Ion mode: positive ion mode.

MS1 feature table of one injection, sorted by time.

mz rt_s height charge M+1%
569.442 1015 1.3e1 - -
597.606 1016 5.2e1 - -
684.623 1016 4.4e1 - -
683.612 1016 3.9e1 - -
542.545 1016 3.2e1 - -
612.640 1016 3.2e1 - -
635.621 1016 6.0e1 - -
642.593 1016 5.9e1 - -
702.666 1016 5.7e1 - -
692.683 1016 5.2e1 - -
677.662 1016 5.1e1 - -
523.497 1016 4.4e1 - -
685.433 1016 3.3e1 - -
699.633 1016 2.8e1 - -
313.233 1016 2.3e1 - -
545.459 1016 2.3e1 - -
170.096 1016 1.5e1 - -
1006.746 1016 1.5e1 - -
563.516 1017 5.1e1 - -
498.487 1017 4.2e1 - -
414.268 1017 4.1e1 - -
730.704 1017 3.5e1 - -
741.856 1017 1.8e1 - -
449.363 1017 1.6e1 - -
698.647 1017 4.5e1 - -
598.622 1017 3.4e1 - -
538.148 1017 3.0e1 - -
870.772 1017 2.0e1 - -
102.083 1017 1.9e1 - -
601.532 1018 5.4e1 - -
663.640 1018 4.6e1 - -
520.475 1018 4.2e1 - -
685.615 1018 3.0e1 - -
687.633 1018 4.1e1 - -
728.697 1018 3.8e1 - -
573.516 1018 3.3e1 - -
695.616 1018 3.2e1 - -
760.733 1018 3.1e1 - -
758.730 1018 2.9e1 - -
651.523 1018 1.8e1 - -
462.846 1018 1.5e1 - -
105.950 1018 1.3e1 - -
744.731 1019 3.3e1 - -
683.600 1019 3.1e1 - -
447.894 1019 2.0e1 - -
798.750 1019 1.4e1 - -
623.622 1019 6.7e1 - -
561.503 1019 4.4e1 - -
615.555 1019 4.4e1 - -
714.677 1019 3.9e1 - -
691.666 1020 3.9e1 - -
744.709 1020 3.4e1 - -
571.485 1020 2.7e1 - -
731.700 1020 2.0e1 - -
406.322 1020 6.4e1 - -
734.753 1020 4.5e1 - -
506.453 1020 3.3e1 - -
722.707 1020 2.8e1 - -
724.643 1020 2.1e1 - -
490.429 1020 2.0e1 - -
489.382 1020 1.2e1 - -
228.192 1021 6.6e1 - -
406.328 1021 6.2e1 - -
697.635 1021 4.5e1 - -
684.637 1021 3.7e1 - -
326.875 1021 2.4e1 - -
197.976 1021 1.4e1 - -
625.635 1022 4.7e1 - -
243.940 1022 2.3e1 - -
661.485 1022 1.6e1 - -
938.758 1022 1.5e1 - -
115.085 1022 6.7e1 - -
628.566 1022 5.8e1 - -
537.903 1022 2.8e1 - -
497.475 1022 2.2e1 - -
547.490 1023 4.9e1 - -
513.511 1023 2.5e1 - -
686.437 1023 2.0e1 - -
498.495 1023 4.3e1 1 43
605.889 1023 2.8e1 - -
483.456 1023 1.7e1 - -
659.615 1024 6.2e1 - -
551.529 1024 5.5e1 - -
523.489 1024 4.7e1 - -
710.665 1024 4.0e1 - -
559.488 1024 3.8e1 - -
838.828 1024 3.4e1 - -
480.441 1024 2.7e1 - -
619.581 1024 6.7e1 - -
532.479 1024 5.6e1 - -
157.082 1024 5.2e1 - -
634.856 1024 4.3e1 - -
494.462 1024 4.0e1 - -
129.987 1024 3.4e1 - -
484.486 1024 3.3e1 - -
766.713 1024 2.8e1 - -
411.342 1024 2.5e1 - -
684.625 1025 6.7e1 - -
572.499 1025 5.7e1 - -
613.526 1025 5.0e1 - -
569.575 1025 4.9e1 - -
587.519 1025 4.4e1 - -
527.530 1025 3.5e1 - -
480.449 1025 3.0e1 - -
217.103 1025 1.2e1 - -
702.849 1025 5.5e1 - -
712.653 1025 4.7e1 - -
525.507 1025 4.1e1 - -
573.499 1025 4.0e1 - -
748.730 1025 3.9e1 - -
355.275 1025 3.0e1 - -
486.496 1025 2.3e1 - -
797.691 1025 1.6e1 - -
197.967 1025 1.3e1 - -
563.526 1026 6.4e1 - -
682.616 1026 6.3e1 - -
558.490 1026 5.6e1 - -
669.598 1026 5.4e1 - -
546.494 1026 5.4e1 - -
718.699 1026 5.1e1 - -
726.671 1026 3.0e1 - -
513.518 1026 2.9e1 - -
772.759 1026 2.3e1 - -
407.327 1026 2.2e1 - -
787.823 1026 2.0e1 - -
902.719 1026 1.3e1 - -
673.618 1026 6.1e1 - -
586.522 1026 6.0e1 - -
655.587 1026 6.0e1 - -
537.507 1026 5.8e1 - -
668.610 1026 5.6e1 - -
671.611 1026 5.4e1 - -
547.485 1026 5.2e1 - -
703.653 1026 4.3e1 - -
518.456 1026 4.2e1 - -
447.899 1026 2.6e1 - -
555.439 1026 1.6e1 - -
887.755 1026 1.4e1 - -
704.680 1027 6.5e1 - -
511.502 1027 3.5e1 - -
528.543 1027 3.4e1 - -
780.713 1027 2.2e1 - -
496.474 1027 5.6e1 - -
683.609 1027 5.2e1 - -
506.452 1027 4.1e1 - -
399.299 1027 3.9e1 - -
478.450 1027 2.5e1 - -
673.876 1027 2.4e1 - -
415.297 1027 1.4e1 - -
661.630 1028 6.5e1 - -
589.539 1028 6.2e1 - -
549.509 1028 5.9e1 - -
508.482 1028 5.8e1 - -
498.489 1028 4.9e1 - -
760.747 1028 3.1e1 - -
974.768 1028 2.0e1 - -
754.720 1028 2.7e1 - -
509.470 1028 2.6e1 - -
903.728 1028 1.9e1 - -
479.419 1028 1.9e1 - -
675.633 1029 6.7e1 - -
560.501 1029 6.7e1 - -
563.520 1029 6.1e1 - -
802.787 1029 3.8e1 - -
469.917 1029 3.8e1 - -
938.764 1029 2.4e1 - -
743.703 1029 2.4e1 - -
735.625 1029 1.8e1 - -
732.705 1029 4.3e1 - -
484.475 1029 3.7e1 - -
625.644 1029 3.7e1 - -
528.528 1029 3.2e1 - -
129.984 1029 3.2e1 - -
534.496 1030 6.6e1 - -
611.606 1030 6.5e1 - -
498.894 1030 6.0e1 - -
567.548 1030 6.0e1 - -
714.665 1030 5.5e1 - -
537.513 1030 5.4e1 - -
146.980 1030 4.3e1 - -
715.658 1030 3.9e1 - -
414.268 1030 2.3e1 - -
556.446 1030 2.2e1 - -
532.473 1030 5.1e1 - -
507.457 1030 3.1e1 - -
492.447 1030 2.9e1 - -
619.423 1030 2.9e1 - -
476.415 1030 1.8e1 - -
406.330 1031 5.4e1 - -
570.579 1031 5.3e1 - -
514.527 1031 2.9e1 - -
537.913 1031 2.6e1 - -
341.258 1031 2.5e1 - -
573.489 1031 4.9e1 - -
698.648 1031 4.6e1 - -
498.503 1031 4.2e1 - -
521.473 1031 3.7e1 - -
870.760 1031 3.5e1 - -
906.795 1031 3.4e1 - -
511.481 1031 3.2e1 - -
585.587 1031 2.1e1 - -
689.659 1032 5.4e1 - -
730.694 1032 5.1e1 - -
469.924 1032 4.3e1 - -
556.579 1032 4.1e1 - -
605.887 1032 2.8e1 - -
102.089 1032 2.0e1 - -
640.584 1033 6.3e1 - -
728.689 1033 5.2e1 - -
732.715 1033 4.2e1 - -
523.494 1033 4.2e1 - -
517.433 1033 3.1e1 - -
500.515 1033 2.7e1 - -
675.643 1033 5.9e1 - -
561.502 1033 5.5e1 - -
597.605 1033 5.3e1 - -
802.769 1033 4.4e1 - -
484.479 1033 3.6e1 - -
559.495 1033 3.2e1 - -
670.616 1034 5.7e1 - -
718.700 1034 5.4e1 - -
679.689 1034 4.9e1 - -
533.486 1034 4.3e1 - -
530.461 1034 3.0e1 - -
355.278 1034 3.4e1 - -
754.686 1034 3.3e1 - -
639.523 1034 3.3e1 - -
766.713 1034 3.2e1 - -
341.264 1034 2.5e1 - -
468.452 1034 1.8e1 - -
338.338 1035 5.4e1 - -
573.504 1035 4.8e1 - -
569.566 1035 4.7e1 - -
634.875 1035 4.6e1 - -
522.489 1035 6.7e1 - -
666.674 1035 6.6e1 - -
546.483 1035 4.9e1 - -
741.876 1035 3.2e1 - -
702.401 1035 2.5e1 - -
543.438 1035 2.4e1 - -
680.684 1036 5.6e1 - -
157.079 1036 5.1e1 - -
731.488 1036 4.6e1 - -
535.487 1036 4.3e1 - -
754.697 1036 2.8e1 - -
708.721 1036 2.6e1 - -
877.818 1036 1.9e1 - -
785.669 1036 1.4e1 - -
687.653 1036 6.1e1 - -
531.414 1036 6.1e1 - -
714.668 1036 6.0e1 - -
555.565 1036 4.2e1 - -
492.448 1036 3.5e1 - -
700.656 1037 6.3e1 - -
589.527 1037 5.9e1 - -
520.479 1037 5.3e1 - -
748.525 1037 5.2e1 - -
508.474 1037 5.0e1 - -
688.435 1037 4.8e1 - -
777.511 1037 4.4e1 - -
906.811 1037 3.7e1 - -
819.519 1037 3.4e1 - -
129.990 1037 3.3e1 - -
938.753 1037 2.9e1 - -
754.401 1037 2.6e1 - -
470.458 1037 2.1e1 - -
782.734 1037 2.0e1 - -
651.870 1037 1.8e1 - -
529.552 1037 1.2e1 - -
617.573 1037 6.5e1 - -
651.653 1037 5.9e1 - -
665.662 1037 5.6e1 - -
587.510 1037 4.9e1 - -
443.325 1037 4.5e1 - -
584.605 1037 4.2e1 - -
706.488 1037 3.8e1 - -
509.460 1037 2.7e1 - -
661.640 1038 6.0e1 - -
629.571 1038 5.2e1 - -
615.547 1038 5.0e1 - -
519.454 1038 3.2e1 - -
605.883 1038 2.9e1 - -
774.779 1038 2.8e1 - -
476.423 1038 2.3e1 - -
486.493 1038 2.3e1 - -
838.821 1038 5.6e1 - -
584.586 1038 5.2e1 - -
701.664 1038 4.2e1 - -
626.646 1038 3.2e1 - -
504.443 1038 2.6e1 - -
102.084 1038 1.7e1 - -
555.556 1039 5.1e1 - -
525.503 1039 4.8e1 - -
712.638 1039 4.6e1 - -
714.684 1039 4.6e1 - -
506.452 1039 3.8e1 - -
770.826 1039 6.2e1 - -
487.357 1039 5.4e1 - -
703.672 1039 5.1e1 - -
406.328 1039 5.1e1 - -
611.620 1039 4.9e1 - -
691.678 1039 4.8e1 - -
532.474 1039 4.7e1 - -
525.509 1039 4.6e1 - -
740.689 1039 3.4e1 - -
870.753 1039 2.9e1 - -
513.509 1039 2.4e1 - -
668.623 1040 6.1e1 - -
802.788 1040 4.1e1 - -
528.529 1040 3.5e1 - -
129.985 1040 3.2e1 - -
514.533 1040 2.3e1 - -
796.749 1040 2.0e1 - -
294.938 1040 1.2e1 - -
508.480 1040 4.9e1 - -
569.579 1040 4.6e1 - -
720.706 1040 4.5e1 - -
723.737 1040 2.3e1 - -
586.528 1041 5.2e1 - -
679.673 1041 5.1e1 - -
685.630 1041 4.7e1 - -
480.447 1041 3.3e1 - -
727.680 1041 2.8e1 - -
495.469 1041 1.9e1 - -
414.259 1041 1.6e1 - -
496.485 1041 5.2e1 - -
493.441 1041 2.3e1 - -
782.733 1041 2.1e1 - -
877.825 1041 2.0e1 - -
498.891 1042 6.1e1 - -
603.549 1042 6.1e1 - -
537.508 1042 5.9e1 - -
584.595 1042 5.2e1 - -
561.511 1042 4.1e1 - -
146.980 1042 3.7e1 - -
518.464 1042 3.5e1 - -
393.295 1042 2.9e1 - -
768.714 1042 2.6e1 - -
385.284 1042 1.9e1 - -
718.714 1042 5.3e1 - -
746.700 1042 4.5e1 - -
469.919 1042 4.5e1 - -
545.469 1042 3.5e1 - -
628.559 1043 6.7e1 - -
634.865 1043 6.5e1 - -
547.478 1043 5.9e1 - -
702.852 1043 5.8e1 - -
546.485 1043 5.6e1 - -
512.504 1043 5.1e1 - -
701.649 1043 4.5e1 - -
544.471 1043 3.4e1 - -
556.559 1043 4.9e1 - -
703.681 1043 4.4e1 - -
744.719 1043 4.0e1 - -
754.702 1043 2.6e1 - -
516.453 1043 2.1e1 - -
684.200 1044 4.0e1 - -
541.542 1044 4.0e1 - -
492.438 1044 3.2e1 - -
585.491 1044 3.1e1 - -
468.452 1044 2.9e1 - -
699.216 1044 2.2e1 - -
671.608 1044 6.6e1 - -
643.582 1044 5.7e1 - -
698.639 1044 5.2e1 - -
508.475 1044 4.8e1 - -
715.678 1044 3.8e1 - -
542.559 1044 3.6e1 - -
535.496 1044 3.5e1 - -
447.903 1044 3.2e1 - -
945.817 1044 2.2e1 - -
542.453 1044 1.7e1 - -
795.751 1044 1.5e1 - -
675.631 1045 5.6e1 - -
500.508 1045 2.5e1 - -
466.432 1045 2.3e1 - -
741.649 1045 1.7e1 - -
483.473 1045 1.6e1 - -
157.082 1045 5.6e1 - -
589.529 1045 5.4e1 - -
549.502 1045 5.4e1 - -
665.671 1045 5.2e1 - -
487.357 1045 3.3e1 - -
903.722 1045 1.5e1 - -
673.621 1046 6.4e1 - -
598.601 1046 6.2e1 - -
572.509 1046 6.2e1 - -
708.510 1046 6.2e1 - -
544.480 1046 3.7e1 - -
766.691 1046 2.9e1 - -
773.780 1046 2.4e1 - -
786.779 1046 2.0e1 - -
357.258 1046 1.8e1 - -
587.510 1046 6.0e1 - -
716.692 1046 6.0e1 - -
683.620 1046 5.0e1 - -
512.511 1046 4.8e1 - -
521.471 1046 3.5e1 - -
530.459 1046 2.8e1 - -
777.544 1046 2.6e1 - -
